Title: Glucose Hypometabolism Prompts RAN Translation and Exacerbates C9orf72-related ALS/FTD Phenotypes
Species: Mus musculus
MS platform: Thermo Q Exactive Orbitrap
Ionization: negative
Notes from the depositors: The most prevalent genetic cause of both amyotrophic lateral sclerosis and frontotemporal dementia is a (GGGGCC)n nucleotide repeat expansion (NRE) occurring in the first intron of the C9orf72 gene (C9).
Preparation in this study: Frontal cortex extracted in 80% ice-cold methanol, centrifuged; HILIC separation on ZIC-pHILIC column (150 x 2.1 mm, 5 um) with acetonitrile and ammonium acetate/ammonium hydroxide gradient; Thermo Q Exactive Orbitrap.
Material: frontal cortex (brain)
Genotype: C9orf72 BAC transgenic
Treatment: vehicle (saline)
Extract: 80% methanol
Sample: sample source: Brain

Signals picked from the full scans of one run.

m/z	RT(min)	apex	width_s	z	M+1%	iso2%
286.981	12.45	5.6e4	24	-	-	-
173.057	12.45	5.2e4	14	-	-	-
116.934	12.45	5.2e4	16	-	-	-
96.977	12.45	4.9e4	23	-	-	-
73.233	12.45	4.4e4	10	-	-	-
226.012	12.45	4.0e4	10	-	-	-
432.951	12.45	3.5e4	5	-	-	-
167.997	12.45	3.4e4	11	-	-	-
610.799	12.47	3.6e5	20	-	-	-
198.918	12.47	1.5e5	19	-	-	-
485.102	12.47	1.2e5	12	-	-	-
236.903	12.47	1.2e5	9	-	-	-
314.880	12.47	8.8e4	7	-	-	-
242.047	12.47	8.1e4	10	-	-	-
135.045	12.47	8.0e4	324	-	-	-
330.879	12.47	5.9e4	7	-	-	-
522.942	12.47	5.7e4	12	-	-	-
125.900	12.47	5.4e4	22	-	-	-
554.779	12.47	2.8e4	7	-	-	-
246.073	12.47	2.8e4	9	-	-	-
420.021	12.49	2.7e5	11	1	9	-
173.009	12.49	2.2e5	19	1	6	-
138.020	12.49	1.7e5	332	-	-	-
398.886	12.49	1.4e5	14	-	-	-
194.932	12.49	8.9e4	11	-	-	-
292.910	12.49	8.7e4	11	-	-	-
496.863	12.49	8.4e4	16	-	-	-
684.831	12.49	8.0e4	11	-	-	-
448.911	12.49	7.6e4	12	-	-	-
514.825	12.49	7.3e4	15	-	-	-
171.066	12.49	6.5e4	322	-	-	-
270.986	12.49	5.7e4	16	-	-	-
219.062	12.49	5.4e4	14	-	-	-
176.946	12.49	5.3e4	5	-	-	-
159.005	12.49	5.2e4	15	-	-	-
202.072	12.49	4.6e4	28	-	-	-
99.020	12.49	4.2e4	47	-	-	-
732.722	12.49	3.9e4	9	-	-	-
199.170	12.49	3.6e4	28	-	-	-
308.978	12.49	3.4e4	7	-	-	-
234.008	12.49	3.0e4	9	-	-	-
612.801	12.49	3.0e4	15	-	-	-
163.015	12.49	2.9e4	5	-	-	-
495.867	12.49	2.8e4	10	-	-	-
195.020	12.51	1.7e5	13	-	-	-
194.877	12.51	1.4e5	10	-	-	-
214.996	12.51	1.2e5	11	-	-	-
117.015	12.51	7.6e4	6	-	-	-
546.888	12.51	6.0e4	6	-	-	-
652.756	12.51	5.3e4	19	-	-	-
254.959	12.51	5.2e4	19	-	-	-
232.902	12.51	4.7e4	16	-	-	-
174.102	12.51	4.2e4	17	-	-	-
397.889	12.51	4.2e4	10	-	-	-
115.015	12.51	4.0e4	29	-	-	-
193.035	12.51	3.5e4	14	-	-	-
130.039	12.51	3.3e4	42	-	-	-
171.020	12.51	3.2e4	55	-	-	-
292.794	12.51	3.1e4	14	-	-	-
166.051	12.53	5.0e4	22	-	-	-
167.046	12.53	3.6e4	18	-	-	-
256.982	12.53	3.6e4	14	-	-	-
298.070	12.53	3.2e4	14	-	-	-
80.963	12.53	3.0e4	16	-	-	-
129.031	12.53	2.5e4	47	-	-	-
73.029	12.55	3.5e5	16	-	-	-
96.995	12.55	2.9e5	23	-	-	-
252.018	12.55	1.9e5	15	-	-	-
96.960	12.55	4.9e4	24	-	-	-
155.071	12.55	3.5e4	119	-	-	-
273.002	12.55	3.1e4	31	-	-	-
611.800	12.55	2.9e4	10	-	-	-
89.046	12.55	2.7e4	43	-	-	-
103.040	12.57	2.0e5	21	-	-	-
261.029	12.57	1.7e5	14	-	-	-
173.082	12.57	4.0e4	48	-	-	-
342.983	12.57	4.0e4	9	-	-	-
363.038	12.59	7.8e4	9	-	-	-
117.023	12.59	7.8e4	13	-	-	-
608.836	12.59	7.1e4	21	-	-	-
96.975	12.59	5.0e4	18	-	-	-
251.996	12.59	4.6e4	9	-	-	-
198.959	12.59	4.5e4	32	-	-	-
385.035	12.59	3.9e4	9	-	-	-
180.059	12.59	2.2e4	32	-	-	-
242.080	12.59	2.2e4	36	-	-	-
252.993	12.61	1.8e5	11	-	-	-
135.945	12.61	1.2e5	32	-	-	-
302.056	12.61	1.1e5	9	-	-	-
127.004	12.61	7.5e4	27	-	-	-
156.912	12.61	7.3e4	9	-	-	-
454.976	12.61	6.5e4	15	-	-	-
116.983	12.61	6.1e4	51	-	-	-
147.078	12.61	6.0e4	13	-	-	-
164.035	12.61	4.8e4	55	-	-	-
152.996	12.61	3.9e4	47	-	-	-
184.061	12.61	3.7e4	50	-	-	-
204.999	12.61	3.1e4	43	-	-	-
125.047	12.61	3.1e4	97	-	-	-
262.093	12.61	3.0e4	21	-	-	-
